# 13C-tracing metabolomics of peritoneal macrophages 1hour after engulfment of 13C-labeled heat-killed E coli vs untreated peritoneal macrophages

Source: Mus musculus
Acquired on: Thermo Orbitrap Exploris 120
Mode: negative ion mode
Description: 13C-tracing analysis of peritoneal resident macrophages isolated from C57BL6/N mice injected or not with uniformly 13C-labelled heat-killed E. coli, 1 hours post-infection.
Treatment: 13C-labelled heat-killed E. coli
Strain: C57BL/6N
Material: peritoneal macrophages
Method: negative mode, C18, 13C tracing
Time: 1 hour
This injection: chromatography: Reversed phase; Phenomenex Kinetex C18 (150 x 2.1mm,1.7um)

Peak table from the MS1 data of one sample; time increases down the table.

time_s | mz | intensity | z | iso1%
36 | 381.110 | 2.9e5 | - | -
36 | 274.141 | 2.8e5 | - | -
36 | 76.031 | 2.8e5 | - | -
36 | 182.013 | 2.7e5 | - | -
36 | 292.072 | 2.4e5 | - | -
36 | 189.088 | 2.1e5 | - | -
36 | 243.039 | 1.7e5 | - | -
36 | 127.051 | 1.7e5 | - | -
36 | 113.036 | 1.6e5 | - | -
36 | 181.966 | 1.6e5 | - | -
36 | 159.078 | 1.5e5 | - | -
36 | 354.072 | 1.4e5 | - | -
36 | 472.014 | 1.3e5 | - | -
36 | 431.091 | 1.3e5 | - | -
37 | 249.022 | 8.8e5 | - | -
37 | 102.056 | 8.4e5 | 1 | 9
37 | 80.917 | 7.8e5 | - | -
37 | 235.974 | 7.6e5 | - | -
37 | 316.117 | 5.3e5 | - | -
37 | 384.088 | 3.8e5 | - | -
37 | 91.050 | 3.4e5 | - | -
37 | 106.069 | 3.4e5 | - | -
37 | 150.079 | 3.3e5 | - | -
37 | 271.004 | 3.0e5 | - | -
37 | 202.048 | 3.0e5 | - | -
37 | 235.076 | 2.1e5 | - | -
37 | 584.155 | 2.1e5 | - | -
37 | 238.088 | 2.0e5 | - | -
37 | 238.091 | 1.9e5 | - | -
37 | 130.051 | 1.9e5 | - | -
37 | 98.025 | 1.9e5 | - | -
37 | 107.045 | 1.8e5 | - | -
37 | 427.103 | 1.8e5 | - | -
37 | 377.086 | 1.8e5 | - | -
37 | 79.957 | 1.7e5 | - | -
37 | 122.064 | 1.7e5 | - | -
37 | 302.101 | 1.6e5 | - | -
37 | 383.161 | 1.4e5 | - | -
37 | 477.115 | 1.3e5 | - | -
37 | 466.124 | 1.3e5 | - | -
37 | 251.071 | 1.2e5 | - | -
37 | 544.175 | 1.2e5 | - | -
37 | 426.162 | 1.1e5 | - | -
37 | 79.957 | 1.1e5 | - | -
37 | 264.109 | 1.0e5 | - | -
37 | 118.051 | 1.0e6 | - | -
37 | 217.048 | 8.0e5 | - | -
37 | 174.088 | 3.2e5 | - | -
37 | 219.045 | 2.6e5 | - | -
37 | 579.208 | 2.6e5 | 1 | 24
37 | 117.056 | 2.5e5 | - | -
37 | 295.050 | 2.0e5 | - | -
37 | 497.172 | 1.8e5 | - | -
37 | 220.119 | 1.7e5 | - | -
37 | 357.050 | 1.6e5 | - | -
37 | 337.017 | 1.4e5 | - | -
37 | 225.062 | 1.3e5 | - | -
37 | 319.095 | 9.8e4 | - | -
37 | 221.060 | 9.5e4 | - | -
37 | 146.082 | 9.1e4 | - | -
37 | 181.072 | 8.9e5 | - | -
37 | 277.033 | 4.0e5 | - | -
37 | 278.981 | 3.3e5 | - | -
37 | 161.046 | 2.8e5 | - | -
37 | 604.210 | 2.6e5 | - | -
37 | 119.035 | 2.5e5 | - | -
37 | 143.035 | 1.8e5 | - | -
37 | 580.165 | 1.8e5 | - | -
37 | 443.141 | 1.7e5 | - | -
37 | 194.049 | 1.7e5 | - | -
37 | 782.287 | 1.7e5 | - | -
37 | 669.204 | 1.4e5 | - | -
37 | 130.062 | 9.6e5 | - | -
37 | 234.976 | 5.5e5 | - | -
37 | 285.989 | 3.4e5 | - | -
37 | 245.114 | 3.3e5 | - | -
37 | 341.109 | 2.4e5 | - | -
37 | 401.130 | 1.7e5 | - | -
37 | 123.023 | 1.1e5 | - | -
38 | 203.104 | 6.5e5 | - | -
38 | 157.037 | 4.9e5 | - | -
38 | 160.082 | 3.9e5 | - | -
38 | 244.130 | 9.2e5 | - | -
38 | 121.088 | 7.9e5 | - | -
38 | 173.046 | 7.6e5 | - | -
38 | 289.093 | 7.0e5 | - | -
38 | 229.072 | 5.9e5 | - | -
38 | 159.066 | 5.8e5 | - | -
38 | 219.087 | 4.3e5 | - | -
38 | 199.061 | 4.2e5 | - | -
38 | 245.067 | 4.0e5 | - | -
38 | 97.066 | 3.0e5 | - | -
38 | 99.045 | 2.8e5 | - | -
38 | 87.045 | 2.7e5 | - | -
38 | 359.135 | 9.9e5 | - | -
38 | 303.109 | 9.8e5 | - | -
38 | 164.072 | 9.8e5 | - | -
38 | 258.146 | 9.2e5 | - | -
38 | 159.103 | 8.8e5 | - | -
38 | 303.145 | 8.8e5 | - | -
38 | 371.135 | 8.5e5 | - | -
38 | 259.082 | 8.3e5 | - | -
38 | 111.009 | 7.9e5 | - | -
38 | 129.056 | 7.8e5 | - | -
38 | 205.035 | 7.8e5 | - | -
38 | 134.047 | 7.5e5 | - | -
38 | 347.135 | 7.5e5 | - | -
38 | 183.103 | 7.5e5 | - | -
38 | 241.072 | 7.0e5 | - | -
38 | 239.093 | 6.6e5 | - | -
38 | 311.113 | 6.4e5 | - | -
38 | 157.051 | 6.4e5 | - | -
38 | 143.071 | 6.3e5 | - | -
38 | 169.087 | 6.3e5 | - | -
38 | 271.082 | 6.3e5 | - | -
38 | 261.098 | 6.3e5 | - | -
38 | 173.082 | 6.2e5 | - | -
38 | 121.030 | 6.0e5 | - | -
38 | 137.036 | 5.9e5 | - | -
38 | 357.119 | 5.6e5 | - | -
38 | 231.124 | 5.5e5 | - | -
38 | 173.118 | 4.8e5 | - | -
38 | 183.066 | 4.6e5 | - | -
38 | 178.051 | 4.6e5 | - | -
38 | 369.120 | 4.3e5 | - | -
38 | 305.124 | 4.1e5 | - | -
38 | 135.031 | 4.0e5 | - | -
38 | 233.103 | 3.8e5 | - | -
38 | 169.051 | 3.6e5 | - | -
38 | 189.077 | 3.5e5 | - | -
38 | 101.061 | 3.4e5 | - | -
38 | 307.112 | 3.3e5 | - | -
38 | 247.082 | 3.3e5 | - | -
38 | 155.071 | 2.6e5 | - | -
38 | 73.029 | 2.5e5 | - | -
38 | 219.081 | 2.4e5 | - | -
38 | 115.040 | 2.3e5 | - | -
38 | 155.108 | 1.9e5 | - | -
38 | 112.052 | 1.8e5 | - | -
38 | 254.015 | 1.5e5 | - | -
38 | 202.120 | 1.4e5 | - | -
38 | 210.983 | 5.6e5 | - | -
38 | 212.090 | 4.9e5 | - | -
38 | 167.044 | 2.0e5 | - | -
38 | 221.121 | 1.2e5 | - | -
38 | 97.041 | 9.8e4 | - | -
39 | 178.973 | 7.1e5 | - | -
39 | 198.075 | 2.5e5 | - | -
39 | 206.010 | 1.3e5 | - | -
39 | 282.958 | 7.1e5 | - | -
39 | 260.976 | 5.6e5 | - | -
39 | 159.939 | 4.5e5 | - | -
39 | 118.970 | 3.2e5 | - | -
39 | 350.927 | 2.4e5 | - | -
39 | 268.942 | 1.9e5 | - | -
39 | 233.030 | 8.1e5 | - | -
39 | 408.969 | 5.1e5 | - | -
39 | 85.029 | 3.3e5 | - | -
39 | 432.931 | 2.6e5 | - | -
39 | 219.015 | 2.6e5 | - | -
39 | 566.890 | 2.1e5 | - | -
39 | 548.978 | 2.1e5 | - | -
39 | 174.012 | 1.9e5 | - | -
39 | 526.897 | 1.8e5 | - | -
39 | 312.951 | 1.4e5 | - | -
39 | 320.971 | 1.0e5 | - | -
40 | 385.008 | 1.0e6 | - | -
40 | 326.966 | 7.5e5 | - | -
40 | 71.014 | 6.9e5 | - | -
40 | 239.078 | 6.0e5 | - | -
40 | 490.973 | 5.0e5 | - | -
40 | 364.961 | 4.6e5 | - | -
40 | 604.867 | 4.2e5 | - | -
40 | 145.014 | 3.5e5 | - | -
40 | 221.002 | 3.2e5 | - | -
40 | 369.980 | 3.2e5 | - | -
40 | 120.067 | 3.0e5 | - | -
40 | 468.945 | 2.7e5 | - | -
40 | 204.124 | 2.6e5 | - | -
40 | 217.030 | 2.5e5 | - | -
40 | 514.933 | 2.4e5 | - | -
40 | 519.907 | 2.4e5 | - | -
40 | 589.930 | 2.2e5 | - | -
40 | 642.912 | 2.1e5 | - | -
40 | 850.875 | 2.0e5 | - | -
40 | 153.015 | 2.0e5 | - | -
40 | 642.981 | 2.0e5 | - | -
40 | 342.998 | 2.0e5 | - | -
40 | 630.981 | 1.8e5 | - | -
40 | 138.999 | 1.7e5 | - | -
40 | 101.934 | 1.7e5 | - | -
40 | 730.896 | 1.7e5 | - | -
40 | 508.939 | 1.7e5 | - | -
40 | 83.014 | 1.4e5 | - | -
40 | 260.994 | 1.4e5 | - | -
40 | 443.014 | 1.3e5 | - | -
40 | 382.956 | 1.2e5 | - | -
40 | 594.903 | 1.2e5 | - | -
40 | 436.964 | 8.4e5 | - | -
40 | 413.003 | 8.2e5 | 1 | 12
40 | 518.967 | 7.6e5 | - | -
40 | 622.916 | 6.7e5 | 1 | 25
40 | 638.947 | 6.6e5 | - | -
40 | 680.958 | 6.2e5 | - | -
40 | 560.978 | 6.1e5 | - | -
40 | 180.088 | 5.3e5 | - | -
40 | 502.936 | 4.6e5 | - | -
40 | 728.880 | 4.1e5 | - | -
40 | 786.922 | 3.6e5 | - | -
40 | 446.964 | 3.4e5 | - | -
40 | 495.006 | 3.3e5 | - | -
40 | 288.989 | 3.1e5 | - | -
40 | 582.922 | 2.9e5 | - | -
40 | 467.011 | 2.8e5 | - | -
40 | 720.950 | 2.7e5 | - | -
40 | 696.989 | 2.5e5 | - | -
40 | 536.948 | 2.4e5 | - | -
40 | 370.992 | 2.4e5 | - | -
40 | 597.917 | 2.2e5 | - | -
40 | 624.932 | 2.1e5 | - | -
40 | 596.937 | 2.1e5 | - | -
40 | 476.957 | 2.1e5 | - | -
40 | 613.891 | 2.0e5 | - | -
40 | 504.971 | 1.9e5 | - | -
40 | 524.968 | 1.9e5 | - | -
40 | 610.936 | 1.9e5 | - | -
40 | 834.844 | 1.8e5 | - | -
40 | 690.903 | 1.6e5 | - | -
40 | 499.911 | 1.5e5 | - | -
40 | 552.894 | 1.5e5 | - | -
40 | 466.926 | 1.4e5 | - | -
40 | 466.975 | 1.3e5 | - | -
40 | 529.940 | 1.3e5 | - | -
40 | 487.931 | 1.3e5 | - | -
40 | 218.950 | 1.1e5 | - | -
40 | 590.989 | 1.1e5 | - | -
40 | 614.986 | 9.8e5 | 1 | 17
40 | 478.975 | 9.2e5 | 1 | 12
40 | 209.004 | 8.4e5 | - | -
40 | 227.101 | 7.2e5 | - | -
40 | 112.986 | 6.7e5 | - | -
40 | 551.032 | 5.4e5 | - | -
40 | 646.877 | 5.2e5 | - | -
40 | 656.997 | 5.1e5 | - | -
40 | 662.909 | 5.1e5 | - | -
40 | 157.012 | 4.5e5 | - | -
40 | 455.014 | 4.5e5 | - | -
40 | 744.912 | 3.7e5 | - | -
40 | 485.003 | 3.1e5 | - | -
40 | 762.961 | 3.1e5 | - | -
40 | 560.909 | 2.9e5 | - | -
40 | 542.929 | 2.9e5 | - | -
40 | 826.915 | 2.5e5 | - | -
40 | 810.883 | 2.4e5 | - | -
40 | 776.803 | 2.3e5 | - | -
40 | 572.975 | 2.3e5 | - | -
40 | 601.910 | 2.3e5 | - | -
40 | 666.942 | 2.3e5 | - | -
40 | 558.961 | 2.2e5 | - | -
40 | 151.118 | 2.2e5 | - | -
40 | 602.890 | 2.1e5 | - | -
40 | 868.925 | 2.0e5 | - | -
40 | 577.950 | 2.0e5 | - | -
40 | 802.953 | 1.9e5 | - | -
40 | 618.951 | 1.9e5 | - | -
40 | 633.035 | 1.8e5 | - | -
40 | 654.893 | 1.7e5 | - | -
40 | 428.977 | 1.7e5 | - | -
40 | 525.016 | 1.7e5 | - | -
40 | 826.858 | 1.6e5 | - | -
40 | 537.017 | 1.6e5 | - | -
40 | 531.888 | 1.6e5 | - | -
40 | 541.919 | 1.5e5 | - | -
40 | 102.957 | 1.5e5 | - | -
40 | 521.924 | 1.5e5 | - | -
40 | 464.959 | 1.4e5 | - | -
40 | 528.967 | 1.4e5 | - | -
40 | 394.954 | 1.4e5 | - | -
40 | 736.924 | 1.3e5 | - | -
40 | 276.992 | 1.3e5 | - | -
40 | 124.002 | 1.1e5 | - | -
40 | 248.997 | 8.6e5 | - | -
40 | 704.919 | 5.1e5 | - | -
40 | 584.939 | 3.9e5 | - | -
40 | 600.971 | 3.5e5 | - | -
40 | 569.934 | 3.3e5 | - | -
40 | 630.903 | 3.2e5 | - | -
40 | 548.929 | 3.2e5 | - | -
40 | 524.996 | 3.1e5 | - | -
40 | 591.025 | 2.8e5 | - | -
40 | 768.873 | 2.5e5 | - | -
40 | 760.885 | 2.5e5 | - | -
40 | 316.984 | 2.1e5 | - | -
40 | 576.952 | 2.1e5 | - | -
40 | 115.001 | 2.1e5 | - | -
40 | 507.927 | 2.0e5 | - | -
40 | 495.946 | 2.0e5 | - | -
40 | 802.896 | 1.9e5 | - | -
40 | 654.864 | 1.8e5 | - | -
40 | 500.919 | 1.8e5 | - | -
40 | 712.963 | 1.8e5 | - | -
40 | 572.890 | 1.7e5 | - | -
40 | 842.888 | 1.6e5 | - | -
40 | 504.952 | 1.6e5 | - | -
40 | 706.935 | 1.4e5 | - | -
40 | 640.906 | 9.6e4 | - | -
41 | 426.961 | 9.8e5 | - | -
41 | 548.957 | 8.8e5 | 1 | 12
41 | 145.098 | 7.2e5 | - | -
41 | 403.000 | 6.7e5 | - | -
41 | 442.993 | 6.5e5 | - | -
41 | 590.968 | 6.4e5 | 1 | 26
41 | 580.906 | 6.4e5 | 1 | 49
41 | 213.086 | 5.3e5 | - | -
41 | 614.929 | 5.2e5 | - | -
41 | 686.870 | 3.9e5 | - | -
41 | 630.960 | 3.7e5 | - | -
41 | 264.016 | 3.5e5 | - | -
41 | 638.890 | 3.4e5 | - | -
41 | 346.974 | 3.1e5 | - | -
41 | 556.916 | 3.1e5 | - | -
41 | 528.932 | 3.1e5 | - | -
41 | 672.971 | 2.3e5 | - | -
41 | 696.932 | 2.3e5 | - | -
41 | 568.896 | 2.2e5 | - | -
41 | 589.901 | 2.2e5 | - | -
41 | 606.941 | 2.1e5 | - | -
41 | 517.956 | 2.0e5 | - | -
41 | 524.939 | 2.0e5 | - | -
41 | 678.882 | 1.9e5 | - | -
41 | 608.900 | 1.8e5 | - | -
41 | 536.919 | 1.7e5 | - | -
41 | 577.921 | 1.7e5 | - | -
41 | 478.906 | 1.6e5 | - | -
41 | 588.892 | 1.6e5 | - | -
41 | 671.933 | 1.6e5 | - | -
41 | 600.913 | 1.6e5 | - | -
41 | 565.940 | 1.6e5 | - | -
41 | 648.893 | 1.5e5 | - | -
41 | 400.982 | 1.4e5 | - | -
41 | 616.944 | 1.3e5 | - | -
41 | 171.075 | 1.1e5 | - | -
41 | 466.954 | 8.7e5 | - | -
41 | 508.965 | 7.9e5 | 1 | 13
41 | 540.913 | 7.3e5 | - | -
41 | 320.997 | 5.9e5 | - | -
41 | 329.988 | 4.4e5 | 1 | 29
41 | 654.921 | 3.7e5 | - | -
41 | 662.851 | 3.3e5 | - | -
41 | 412.946 | 2.9e5 | - | -
41 | 494.949 | 2.8e5 | - | -
41 | 720.893 | 2.7e5 | - | -
41 | 752.842 | 2.7e5 | - | -
41 | 515.914 | 2.2e5 | - | -
41 | 142.975 | 2.1e5 | - | -
41 | 482.928 | 1.9e5 | - | -
41 | 424.943 | 1.7e5 | - | -
41 | 506.946 | 1.4e5 | - | -
41 | 544.935 | 1.4e5 | - | -
41 | 115.921 | 1.4e5 | - | -
41 | 808.808 | 1.4e5 | - | -
41 | 898.741 | 1.3e5 | - | -
41 | 218.986 | 1.2e5 | - | -
41 | 136.099 | 1.1e5 | - | -
41 | 300.953 | 1.1e5 | - | -
41 | 218.102 | 9.9e4 | - | -
41 | 306.981 | 9.2e4 | - | -
41 | 75.009 | 8.2e5 | - | -
41 | 532.926 | 6.6e5 | - | -
41 | 278.986 | 5.0e5 | - | -
41 | 572.918 | 4.6e5 | - | -
41 | 131.083 | 4.4e5 | - | -
41 | 420.933 | 4.0e5 | - | -
41 | 94.981 | 3.9e5 | - | -
41 | 452.938 | 2.6e5 | - | -
41 | 744.854 | 2.4e5 | - | -
41 | 702.843 | 2.0e5 | - | -
41 | 564.931 | 2.0e5 | - | -
41 | 768.815 | 2.0e5 | - | -
41 | 792.833 | 1.6e5 | - | -
41 | 158.989 | 1.5e5 | - | -
41 | 442.935 | 1.4e5 | - | -
41 | 158.970 | 1.3e5 | - | -
41 | 621.879 | 1.2e5 | - | -
41 | 624.874 | 1.2e5 | - | -
41 | 71.012 | 6.4e5 | - | -
41 | 490.915 | 6.2e5 | - | -
41 | 564.874 | 5.5e5 | - | -
41 | 556.887 | 4.4e5 | - | -
41 | 196.983 | 3.7e5 | - | -
41 | 460.926 | 3.0e5 | - | -
41 | 159.939 | 2.4e5 | - | -
41 | 185.091 | 2.2e5 | - | -
41 | 734.792 | 2.1e5 | - | -
41 | 548.900 | 2.1e5 | - | -
41 | 132.923 | 2.1e5 | - | -
41 | 824.726 | 2.0e5 | - | -
41 | 518.910 | 1.9e5 | - | -
41 | 558.903 | 1.9e5 | - | -
41 | 527.895 | 1.8e5 | - | -
